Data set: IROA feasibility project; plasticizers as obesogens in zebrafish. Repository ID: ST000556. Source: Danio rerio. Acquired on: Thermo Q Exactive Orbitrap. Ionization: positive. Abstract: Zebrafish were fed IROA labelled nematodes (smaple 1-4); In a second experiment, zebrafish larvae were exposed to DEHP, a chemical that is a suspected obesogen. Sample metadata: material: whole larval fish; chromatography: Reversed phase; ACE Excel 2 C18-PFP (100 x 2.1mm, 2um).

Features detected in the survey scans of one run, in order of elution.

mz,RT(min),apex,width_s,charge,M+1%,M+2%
81.521,14.80,6.4e4,2,-,-,-
371.101,14.82,3.1e5,3,1,31,20
167.055,14.82,2.9e5,3,-,-,-
190.071,14.82,2.7e5,3,-,-,-
297.081,14.82,2.6e5,3,1,23,16
149.045,14.82,1.9e5,3,-,-,-
494.174,14.82,6.5e4,3,-,-,-
224.063,14.82,6.4e4,3,-,-,-
81.521,14.82,5.8e4,2,-,-,-
303.252,14.83,6.8e4,3,1,16,-
336.309,14.83,2.5e5,3,1,21,3
319.283,14.83,1.5e5,3,1,21,-
341.265,14.83,1.3e5,3,1,20,-
88.076,14.85,1.1e5,10,-,-,-
84.058,14.85,4.1e4,2,-,-,-
85.076,14.86,7.4e4,1,-,-,-
377.324,14.86,1.9e5,7,1,24,-
210.221,14.86,4.4e4,3,1,18,-
84.058,14.86,4.1e4,3,-,-,-
399.308,14.87,1.7e5,8,1,26,-
81.520,14.87,5.8e4,2,-,-,-
238.198,14.89,8.2e4,5,-,-,-
851.252,14.90,3.9e4,25,-,-,-
90.977,14.91,1.0e5,234,-,-,-
81.520,14.91,5.5e4,2,-,-,-
84.058,14.93,4.3e4,2,-,-,-
292.283,14.94,1.1e5,3,1,20,-
275.258,14.95,2.3e5,3,1,18,-
297.239,14.95,1.7e5,3,1,19,-
333.299,14.96,2.4e5,7,1,21,-
355.280,14.96,2.1e5,7,1,23,-
85.076,14.96,6.3e4,1,-,-,-
151.096,14.96,6.2e4,10,-,-,-
459.244,14.96,4.0e4,54,1,29,-
299.256,14.96,1.3e5,3,1,19,-
141.091,14.96,3.9e4,4,-,-,-
339.289,14.97,6.0e4,4,1,25,-
84.058,14.98,4.1e4,3,-,-,-
88.076,14.99,1.1e5,3,-,-,-
261.184,14.99,7.8e4,3,1,20,-
84.058,15.02,4.6e4,2,-,-,-
88.076,15.03,1.1e5,1,-,-,-
85.076,15.03,7.7e4,1,-,-,-
111.117,15.04,1.5e5,3,1,12,-
199.169,15.05,2.6e5,3,1,11,-
304.248,15.05,4.4e4,2,1,26,-
403.231,15.05,1.4e5,2,1,23,-
88.076,15.05,1.1e5,1,-,-,-
425.216,15.05,4.7e4,2,1,23,-
85.076,15.06,8.1e4,1,-,-,-
184.073,15.06,6.4e4,56,-,-,-
88.076,15.06,1.1e5,6,-,-,-
84.058,15.06,4.4e4,3,-,-,-
289.273,15.07,1.2e5,6,1,20,-
311.255,15.07,1.2e5,7,1,18,-
306.299,15.07,9.8e4,6,1,19,-
301.215,15.07,6.4e4,3,1,20,-
107.070,15.08,4.5e4,6,-,-,-
84.058,15.08,4.2e4,6,-,-,-
299.256,15.09,8.8e4,3,1,23,-
255.232,15.09,4.9e4,11,1,18,-
349.201,15.12,1.9e5,3,1,24,-
371.182,15.12,1.7e5,3,1,23,-
85.076,15.12,1.2e5,1,-,-,-
366.226,15.12,9.0e4,3,1,22,-
81.520,15.12,3.8e4,2,-,-,-
219.065,15.13,3.9e4,2,-,-,-
352.791,15.14,1.4e5,57,-,-,-
704.579,15.18,1.8e5,53,-,-,-
300.290,15.18,1.8e5,3,1,23,-
786.597,15.18,1.0e5,168,-,-,-
125.096,15.20,3.0e5,3,1,8,-
443.238,15.20,1.4e5,3,1,29,-
344.288,15.20,9.6e4,57,-,-,-
438.283,15.20,9.3e4,3,1,31,-
143.106,15.20,6.1e4,3,-,-,-
403.247,15.20,5.3e4,3,1,33,-
253.288,15.20,4.9e4,14,-,-,-
90.526,15.21,1.2e5,36,-,-,-
85.076,15.23,9.6e4,1,-,-,-
221.153,15.24,1.3e5,3,1,13,-
88.076,15.24,1.2e5,5,-,-,-
280.264,15.24,4.0e4,3,1,20,-
85.076,15.25,8.0e4,1,-,-,-
149.023,15.26,1.7e5,6,1,10,-
438.379,15.26,3.8e4,5,1,30,-
352.291,15.26,3.1e5,58,1,13,-
429.261,15.26,2.1e5,3,1,26,4
424.307,15.26,4.8e4,3,1,28,-
81.520,15.26,3.8e4,4,-,-,-
88.076,15.27,1.0e5,6,-,-,-
84.058,15.27,4.0e4,8,-,-,-
725.557,15.29,6.7e4,44,-,-,-
283.262,15.32,3.8e4,5,1,24,-
394.353,15.34,5.7e4,5,1,25,-
338.342,15.35,5.3e4,9,-,-,-
85.076,15.37,6.9e4,1,-,-,-
84.058,15.38,4.2e4,17,-,-,-
88.076,15.39,1.1e5,3,-,-,-
119.086,15.42,2.3e5,3,1,11,-
356.353,15.43,4.0e4,3,1,24,-
221.153,15.45,2.1e5,3,1,16,-
350.325,15.45,6.9e4,4,1,23,36
217.159,15.45,4.2e4,3,-,-,-
228.232,15.45,4.5e4,5,1,19,-
279.158,15.49,1.2e5,4,1,16,-
167.034,15.49,4.1e4,4,-,-,-
251.047,15.49,7.7e4,3,-,-,-
429.261,15.49,6.3e4,3,1,27,-
407.278,15.50,7.7e4,3,1,24,-
725.551,15.50,4.5e4,7,-,-,-
81.520,15.54,3.9e4,9,-,-,-
85.076,15.55,1.3e5,1,-,-,-
80.948,15.56,7.3e4,142,-,-,-
289.273,15.57,3.8e4,3,-,-,-
135.080,15.58,7.1e4,3,-,-,-
434.465,15.58,3.8e4,5,-,-,-
286.309,15.58,4.8e4,5,1,20,-
85.076,15.59,7.2e4,1,-,-,-
279.232,15.59,5.4e4,14,-,-,-
311.294,15.61,1.1e5,3,1,26,-
371.315,15.62,4.2e4,7,-,-,-
90.977,15.65,1.1e5,17,-,-,-
924.270,15.65,5.1e4,19,-,-,-
223.063,15.67,1.9e5,3,-,-,-
537.148,15.67,9.1e4,3,1,42,31
568.188,15.67,5.0e4,3,1,55,35
559.132,15.67,3.0e5,3,1,50,35
519.138,15.67,1.4e5,3,1,51,40
331.190,15.67,1.1e5,3,1,30,-
190.071,15.67,5.8e4,3,-,-,-
167.055,15.67,5.8e4,3,-,-,-
297.080,15.67,4.1e4,4,1,33,-
562.128,15.67,3.9e4,3,1,37,-
149.044,15.68,4.4e4,3,-,-,-
85.076,15.68,1.1e5,1,-,-,-
926.272,15.68,4.0e4,18,-,-,-
85.076,15.71,1.4e5,1,-,-,-
96.056,15.71,4.1e4,30,-,-,-
88.076,15.72,1.2e5,35,-,-,-
71.061,15.72,5.1e4,78,-,-,-
85.076,15.73,1.1e5,1,-,-,-
84.058,15.74,6.4e4,8,-,-,-
389.266,15.74,4.3e4,5,-,-,-
83.041,15.74,4.2e4,4,-,-,-
393.199,15.74,7.4e4,40,-,-,-
235.205,15.75,6.4e4,3,-,-,-
109.522,15.75,1.1e5,323,-,-,-
84.058,15.76,6.1e4,2,-,-,-
85.101,15.76,6.1e4,2,-,-,-
83.080,15.76,4.7e4,4,-,-,-
81.520,15.76,4.3e4,1,-,-,-
434.466,15.76,4.0e4,2,-,-,-
71.085,15.77,1.7e5,2,-,-,-
219.175,15.77,9.0e4,3,-,-,-
725.557,15.77,4.3e4,11,-,-,-
71.083,15.77,4.3e4,1,-,-,-
83.056,15.77,4.2e4,2,-,-,-
256.299,15.77,1.8e5,8,-,-,-
437.231,15.77,1.5e5,114,-,-,-
925.268,15.77,4.2e4,8,-,-,-
304.298,15.78,1.2e5,4,-,-,-
98.984,15.78,4.3e4,1,-,-,-
85.076,15.78,2.1e5,1,-,-,-
81.520,15.78,4.2e4,4,-,-,-
85.101,15.79,5.7e4,3,-,-,-
138.066,15.79,4.5e4,1,-,-,-
813.618,15.79,4.3e4,71,-,-,-
83.040,15.79,4.8e4,1,-,-,-
356.351,15.79,5.9e4,6,-,-,-
94.065,15.79,5.5e4,186,-,-,-
725.559,15.80,5.0e4,6,-,-,-
90.507,15.80,4.0e4,3,-,-,-
787.602,15.81,5.5e4,167,-,-,-
331.284,15.81,1.0e5,3,-,-,-
83.081,15.81,3.9e4,2,-,-,-
427.244,15.82,1.2e5,3,-,-,-
646.540,15.82,5.8e4,3,-,-,-
313.272,15.82,5.6e4,5,-,-,-
109.101,15.82,5.1e4,3,-,-,-
127.111,15.82,2.7e5,3,1,12,-
422.290,15.82,1.5e5,3,1,24,-
405.262,15.82,1.3e5,3,1,31,-
812.618,15.82,7.1e4,130,-,-,-
85.101,15.83,5.1e4,3,-,-,-
81.045,15.84,1.8e5,1,-,-,-
99.055,15.84,1.6e5,19,-,-,-
94.065,15.84,6.4e4,34,-,-,-
113.071,15.84,5.1e4,1,-,-,-
87.092,15.84,4.4e4,1,-,-,-
123.079,15.84,3.9e4,1,-,-,-
97.076,15.84,7.9e4,42,-,-,-
243.266,15.84,6.0e4,2,-,-,-
99.055,15.85,8.9e4,2,-,-,-
84.058,15.85,6.2e4,18,-,-,-
80.948,15.86,8.4e4,18,-,-,-
433.991,15.87,4.1e4,2,1,21,-
83.041,15.87,4.0e4,6,-,-,-
85.076,15.88,1.0e5,1,-,-,-
90.526,15.89,1.0e5,4,-,-,-
